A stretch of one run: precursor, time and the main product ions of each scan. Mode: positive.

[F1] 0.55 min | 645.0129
645.0172=1000 | 555.8487=398 | 528.2692=373 | 642.5033=313 | 312.9969=289 | 535.7361=277 | 438.8911=241 | 583.4111=229 | 224.9431=217 | 514.7956=217 | 341.2300=205.

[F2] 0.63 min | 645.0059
222.9526=1000 | 242.9541=674 | 395.8684=628 | 568.8152=581 | 601.8243=535 | 452.8889=512 | 601.4572=512 | 351.8076=488 | 502.9072=442 | 629.0221=419 | 382.8588=395 | 443.8304=395 | 532.7242=395 | 591.8911=395.

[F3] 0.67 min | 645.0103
357.2299=1000 | 199.0595=682 | 517.4100=636 | 509.9444=614 | 395.1607=591 | 442.2230=546 | 456.8476=500 | 529.7899=500 | 569.7493=500 | 494.8621=477 | 466.8733=455.

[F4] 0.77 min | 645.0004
141.1732=1000 | 472.8914=952 | 400.8291=762 | 530.9784=738 | 501.8823=690 | 236.1092=667 | 415.1425=667 | 189.0201=548 | 579.8184=548 | 197.0704=524 | 288.8311=524 | 564.0082=524 | 417.8507=500 | 643.2460=452 | 531.8401=405 | 488.4989=381.

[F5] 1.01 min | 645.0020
590.8388=1000 | 188.9210=762 | 384.7606=572 | 326.8374=524 | 621.0818=524 | 558.8853=476 | 553.9078=452 | 242.8267=429 | 458.8080=405 | 604.0247=381.

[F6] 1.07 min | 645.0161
645.0087=1000 | 461.6707=525 | 352.9535=309 | 606.5674=309 | 540.1958=278 | 289.9366=247 | 440.9188=247 | 641.7879=247 | 579.9401=216 | 605.4144=206 | 528.7714=196 | 595.8445=175 | 465.4946=165.

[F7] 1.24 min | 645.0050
532.4136=1000 | 550.4160=943 | 282.9373=743 | 410.9232=743 | 540.2417=743 | 536.9262=686 | 618.1653=629 | 403.9330=600 | 486.8283=600 | 543.7946=600 | 622.0345=543 | 633.0830=543 | 601.1402=457.

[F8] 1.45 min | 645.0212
645.0126=1000 | 562.9404=358 | 87.0480=312 | 312.9917=303 | 540.7848=239 | 448.8558=211 | 605.9554=183 | 419.9811=174 | 489.8689=165 | 419.8044=156 | 542.0006=156 | 480.9582=147 | 492.8997=147 | 605.4841=147.

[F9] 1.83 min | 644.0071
644.0081=1000 | 641.0198=109 | 413.1009=77 | 83.0193=70 | 578.7447=63 | 315.0693=61 | 546.7748=61 | 568.8501=61 | 288.9147=59 | 449.8799=57 | 351.9541=52 | 224.1176=50 | 415.8892=45 | 635.6937=45 | 481.9051=43 | 504.8138=43 | 454.0119=41 | 140.9208=36 | 447.0801=36.

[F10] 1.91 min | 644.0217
644.0128=1000 | 640.9962=135 | 503.7803=103 | 554.7635=100 | 529.0730=97 | 622.0005=97 | 80.9473=93 | 399.0181=90 | 442.9429=90 | 482.1952=86 | 194.9399=79 | 600.7083=72 | 490.8490=69 | 500.8212=69 | 622.0352=65 | 636.5978=65 | 600.8953=62 | 492.0294=59 | 615.8391=55.

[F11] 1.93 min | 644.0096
644.0095=1000 | 303.9839=142 | 442.9111=103 | 550.7188=91 | 602.0210=88 | 140.0632=85 | 530.9785=85 | 462.1573=82 | 616.9745=82 | 254.9187=76 | 440.8871=76 | 641.5114=76 | 357.0240=69 | 378.8952=66 | 576.8817=66 | 537.1119=60 | 574.9832=60 | 435.8743=54 | 221.0449=51 | 398.8689=51 | 539.9507=48 | 594.8486=48.

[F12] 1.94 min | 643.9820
245.9413=1000 | 271.9946=822 | 382.8792=756 | 259.1310=711 | 310.8914=667 | 565.0628=622 | 633.1281=600 | 556.8489=555 | 602.0017=555 | 347.6895=489 | 516.7772=489 | 585.2259=489 | 330.9232=466 | 565.1152=466 | 224.0735=444 | 583.1395=444 | 556.7667=422 | 624.1387=378 | 549.7914=355.

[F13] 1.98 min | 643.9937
499.8195=1000 | 540.7963=806 | 236.0611=750 | 587.0942=722 | 140.0679=694 | 191.0720=639 | 623.0285=639 | 313.0401=528 | 376.8956=528 | 415.8526=500 | 602.0336=472 | 162.9139=444 | 604.0084=444.

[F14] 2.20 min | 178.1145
119.0477=1000 | 101.0029=301 | 130.9983=280 | 137.9621=280 | 149.0091=247 | 88.9521=226 | 91.0531=226 | 155.9729=215 | 160.0642=215 | 172.9495=204.

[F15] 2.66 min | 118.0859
118.0862=1000 | 76.9253=39.

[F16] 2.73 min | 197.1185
197.1184=1000 | 179.1064=334 | 161.0946=141 | 107.0890=126 | 135.1093=114 | 137.1304=114 | 179.0039=110 | 109.0561=101 | 115.9565=89 | 179.0840=86 | 113.0579=80 | 117.0682=74 | 155.0179=74 | 109.1021=64 | 168.9871=61.

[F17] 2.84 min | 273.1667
273.1669=1000 | 111.0763=145 | 254.2248=96 | 91.0513=84 | 250.9302=84 | 227.9456=57 | 232.2525=51.

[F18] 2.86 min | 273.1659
273.1690=1000 | 85.0593=100 | 225.0237=88 | 97.0991=76 | 102.9710=69 | 167.0211=64 | 134.0486=62 | 172.0276=62 | 221.9221=62 | 136.9219=60 | 162.9565=60 | 84.9542=50 | 195.1003=50 | 250.0986=50 | 250.9684=43 | 197.1112=40.

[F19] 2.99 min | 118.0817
118.0852=1000 | 93.0263=83 | 88.7662=80.

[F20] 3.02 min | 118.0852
118.0853=1000 | 106.5160=98.

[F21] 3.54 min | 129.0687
129.0691=1000 | 85.0384=91 | 78.9985=83 | 102.0915=77 | 97.0124=71.

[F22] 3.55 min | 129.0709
129.0691=1000 | 116.0720=48.

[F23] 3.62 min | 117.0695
117.0695=1000 | 115.0516=130.

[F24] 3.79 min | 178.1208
178.1220=1000 | 119.0508=254 | 131.0004=134 | 135.9713=111 | 124.1103=97 | 136.0101=74 | 146.9686=69 | 142.9655=49 | 149.0108=46.

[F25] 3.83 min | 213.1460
213.1465=1000 | 195.1231=178 | 137.0974=115 | 152.9884=102 | 200.9481=99 | 153.0872=97 | 194.0284=73 | 176.9353=71 | 188.9640=68 | 209.1064=68 | 155.1066=58 | 196.1258=58 | 123.0793=55 | 173.9573=55 | 120.9577=50 | 171.0121=47.

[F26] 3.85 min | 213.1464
213.1467=1000 | 143.9989=112 | 172.9585=112 | 183.0832=79 | 200.0994=75 | 173.0195=71 | 151.0946=67 | 161.1211=65 | 133.0819=63 | 179.1019=62 | 134.9771=50 | 203.8668=31.

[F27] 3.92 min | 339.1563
339.1602=1000 | 296.7902=109 | 321.1627=106 | 155.9697=97 | 261.1119=97 | 116.0231=94 | 133.0677=89 | 333.1151=86 | 105.0686=83 | 170.9609=80 | 169.0227=74 | 322.9344=71 | 337.1964=71 | 297.2377=69 | 297.3304=69 | 200.9195=66 | 278.9398=63 | 321.2257=63 | 270.9112=60 | 321.0646=60 | 275.0996=57 | 276.9355=57 | 182.8388=51 | 279.1190=49.

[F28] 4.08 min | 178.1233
178.1243=1000 | 126.9641=101 | 131.0825=96 | 171.9463=80 | 163.1165=70 | 119.0825=67 | 119.0476=65.

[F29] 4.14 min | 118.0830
118.0859=1000 | 87.0053=54 | 100.0780=40.

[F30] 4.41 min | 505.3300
84.9611=1000 | 241.0450=949 | 140.0819=821 | 457.7444=744 | 503.3645=692 | 187.0322=667 | 153.0926=641 | 300.8573=641 | 345.0093=641 | 373.0042=641 | 223.1072=616 | 299.1613=616 | 342.0182=564 | 306.8747=538 | 338.9120=538 | 312.8576=513 | 485.3633=513 | 503.2008=513 | 206.9723=487 | 444.9876=487.

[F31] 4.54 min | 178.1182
178.1217=1000 | 119.0484=148 | 101.0057=101 | 120.0544=96 | 172.9526=77 | 84.9583=74 | 100.9898=68 | 142.9666=49.

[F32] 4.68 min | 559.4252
175.1355=1000 | 541.3815=821 | 542.4136=518 | 233.1746=491 | 483.3560=321 | 495.1515=312 | 187.0904=295 | 235.0450=286 | 447.2892=286 | 460.8507=286 | 315.0024=277 | 487.9141=277 | 327.9167=268 | 117.0887=259 | 349.1878=241 | 402.9400=241 | 350.2549=232 | 225.0654=223 | 344.9427=223 | 118.0942=214 | 115.0747=205 | 314.0570=205 | 441.0725=205 | 502.9887=205 | 543.4042=205 | 452.7368=196 | 462.8299=196 | 116.0035=188.

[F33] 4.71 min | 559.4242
117.0914=1000 | 175.1281=622 | 559.4252=607 | 233.1781=511 | 541.4033=496 | 291.2148=467 | 273.1730=378 | 481.9817=259 | 307.0113=244 | 466.8828=244 | 313.9010=230 | 141.0639=222 | 448.9851=215 | 119.0956=207 | 181.0920=207 | 227.0952=207 | 394.8271=193 | 557.4186=193 | 407.2934=185 | 503.1436=185 | 557.2976=178 | 479.0279=170 | 500.8047=163 | 224.9229=156 | 279.9308=156 | 389.2149=156 | 513.1619=141 | 437.0609=133.

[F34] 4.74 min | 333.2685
279.2302=1000 | 297.2416=338 | 280.2312=260 | 187.1353=191 | 183.1367=139 | 149.1333=125 | 243.2070=118 | 217.1460=116 | 113.0951=114 | 145.1232=108 | 262.2270=96 | 261.2195=95 | 196.1349=70 | 221.0296=68 | 109.0997=66 | 177.1626=64 | 331.1859=64 | 135.1302=62 | 253.0367=62 | 201.1493=60 | 167.1372=58 | 97.1028=56 | 137.1334=56 | 209.0473=56 | 231.1612=56 | 237.1814=56 | 233.2173=54 | 85.0620=52.

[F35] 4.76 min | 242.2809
196.1260=1000 | 155.9733=857 | 225.1748=750 | 85.1025=678 | 128.0619=678.

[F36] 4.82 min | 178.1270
119.0657=1000 | 120.0595=872 | 134.0662=766 | 151.0864=638 | 119.0492=511 | 115.9740=489 | 132.0017=425.

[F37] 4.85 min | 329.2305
329.2284=1000 | 327.2129=142 | 211.8497=132 | 93.0686=123 | 267.0027=113 | 196.9469=110 | 262.8998=110 | 149.1332=100 | 191.0685=100 | 229.9378=90 | 158.9299=87 | 252.1291=84 | 183.0892=77 | 123.1173=71 | 309.0783=71 | 327.3007=71 | 218.9467=61 | 275.1165=58.

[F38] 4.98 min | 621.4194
621.4194=1000 | 540.0072=461 | 477.9870=273 | 393.9713=250 | 558.0153=213 | 245.9376=177 | 475.9951=160 | 455.9885=141 | 413.9739=132 | 331.9556=116 | 269.9337=104 | 246.9193=93 | 267.9406=90 | 227.9264=89 | 247.9311=89 | 287.9484=89 | 415.9730=87 | 274.9344=85 | 329.9602=85 | 289.9463=84 | 290.9293=83 | 541.0074=82 | 311.9491=77 | 248.9758=73 | 248.9164=71 | 243.9387=71 | 309.9582=63 | 353.9527=62.

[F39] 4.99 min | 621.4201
621.4194=1000 | 540.0065=461 | 393.9701=173 | 413.9788=153 | 558.0124=152 | 475.9925=150 | 247.9341=144 | 477.9911=140 | 331.9543=122 | 455.9870=110 | 246.9222=97 | 309.9497=91 | 351.9588=87 | 245.9362=85 | 206.9716=81 | 287.9490=70 | 243.9436=69 | 212.9139=68 | 415.9686=67 | 248.9182=66 | 289.9419=63 | 204.9724=62 | 288.9287=60 | 269.9409=57 | 267.9409=55 | 373.9603=55 | 274.9321=54 | 354.9380=52.

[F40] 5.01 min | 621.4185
621.4180=1000 | 540.0065=519 | 245.9364=202 | 475.9946=187 | 289.9431=178 | 274.9298=167 | 455.9841=166 | 393.9692=160 | 413.9797=148 | 477.9903=148 | 351.9597=146 | 287.9485=138 | 329.9550=137 | 558.0209=130 | 290.9319=124 | 243.9431=122 | 269.9366=120 | 331.9524=117 | 247.9320=112 | 248.9148=108 | 265.9378=83 | 204.9729=69 | 285.9508=69 | 290.0062=69 | 311.9491=67 | 395.9673=67 | 246.9186=65 | 291.9408=65.

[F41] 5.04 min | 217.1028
217.1045=1000 | 175.1966=116 | 163.0521=110 | 98.9959=92 | 197.0486=89 | 169.9890=86 | 206.1268=83 | 200.2112=80 | 213.0141=80 | 143.9773=65 | 134.8916=59 | 135.9710=47.

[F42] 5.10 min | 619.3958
540.0040=1000 | 477.9931=539 | 331.9546=320 | 245.9375=312 | 475.9947=310 | 455.9898=304 | 393.9732=249 | 212.9138=238 | 247.9338=237 | 267.9389=218 | 558.0154=192 | 269.9354=187 | 329.9573=186 | 413.9800=167 | 246.9211=167 | 243.9413=159 | 287.9464=154 | 285.9516=151 | 229.9153=143 | 290.9276=133 | 373.9556=127 | 349.9657=123 | 289.9457=122 | 227.9258=120 | 619.3917=120 | 254.9290=117 | 291.9413=112 | 411.9861=108.

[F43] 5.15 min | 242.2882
242.2848=1000 | 185.0781=143 | 184.2090=79 | 151.1465=67 | 131.0778=55 | 237.1054=55.

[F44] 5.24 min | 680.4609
680.4594=1000 | 222.8475=134 | 230.9672=127 | 379.0503=117 | 570.9062=104 | 636.0145=104 | 675.0218=97 | 453.0321=94 | 615.9055=87 | 556.7774=84 | 531.7023=80 | 276.9753=77 | 571.0374=77 | 637.9986=77 | 669.5258=77 | 498.8407=74 | 255.1208=70 | 478.0241=67 | 667.4937=67 | 399.0237=64 | 322.9862=60 | 398.9266=60 | 677.5103=60 | 390.2430=57 | 602.1369=57 | 231.9636=54 | 441.1281=54 | 507.1599=54.

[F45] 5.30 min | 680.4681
680.4624=1000 | 646.1018=70 | 487.0343=69 | 233.1184=65 | 566.9858=63 | 365.1338=58 | 490.3048=58 | 263.1643=51 | 295.8977=51 | 307.9752=47 | 652.1921=47 | 629.1730=43 | 642.0587=41 | 228.9662=40 | 561.0419=40 | 592.9843=40 | 228.1318=38 | 326.0447=38 | 340.9040=34 | 368.8133=34 | 543.2934=34 | 612.6323=34 | 677.1470=34 | 203.1038=32 | 676.6575=29.

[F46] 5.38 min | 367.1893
367.1874=1000 | 117.0658=111 | 168.9482=85 | 181.1094=85 | 180.0691=75 | 237.0568=68 | 91.0555=64 | 323.8062=61 | 130.0674=59 | 146.0099=59 | 107.9662=54 | 148.0721=52 | 330.7121=45 | 324.2048=42 | 325.9706=42 | 327.1913=42 | 323.9147=40 | 249.2146=38.

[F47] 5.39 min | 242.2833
242.2857=1000 | 137.0586=76 | 80.9495=74 | 85.0606=62 | 162.9687=54 | 178.0732=51 | 201.0704=49.

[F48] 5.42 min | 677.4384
677.4401=1000 | 635.2260=119 | 467.0391=115 | 304.9990=106 | 535.7479=103 | 632.4075=97 | 597.0096=88 | 210.8734=85 | 447.0227=82 | 674.5092=82 | 175.1387=79 | 414.1008=79 | 665.7469=79 | 191.0608=76 | 627.0222=73 | 275.1220=70 | 130.0859=67 | 349.2342=67 | 621.0552=67 | 628.9858=67 | 403.1039=61 | 478.8449=61 | 422.2316=52 | 673.7448=52.

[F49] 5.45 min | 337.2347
335.1603=1000 | 337.2395=583 | 244.1148=85 | 335.2645=76 | 125.0934=70 | 287.1133=70 | 169.0264=68 | 300.1937=68 | 128.9846=59 | 319.1377=59 | 286.0586=51.

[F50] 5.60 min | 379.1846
379.1898=1000 | 245.2147=106 | 375.2347=106 | 149.1368=91 | 133.0841=88 | 360.2792=88 | 308.8743=85 | 317.9399=82 | 343.1959=82 | 238.8654=73 | 301.9924=73 | 363.1683=73 | 246.1334=64 | 258.9360=64 | 322.2153=61 | 184.9995=52 | 216.8696=52.

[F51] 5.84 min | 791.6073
115.0574=1000 | 340.0185=1000 | 433.0063=1000 | 693.1003=1000 | 95.0835=971 | 238.1418=943 | 724.9879=943 | 719.4943=914 | 774.1066=885 | 789.9937=885 | 176.1353=829 | 572.2592=800 | 81.0356=743 | 643.9998=743 | 117.0930=714 | 233.1753=686 | 291.2122=628 | 642.8515=628 | 678.9954=628 | 761.0405=628 | 359.0025=600 | 369.2305=600 | 696.0301=600 | 769.0369=600 | 648.0878=571 | 729.0496=571 | 382.9857=543 | 448.9944=543.

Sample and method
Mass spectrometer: maXis
Study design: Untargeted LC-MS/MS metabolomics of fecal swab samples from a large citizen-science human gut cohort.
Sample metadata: run type: blank
Data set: AmericanGut3K dataset
Tags: Fecal
Repository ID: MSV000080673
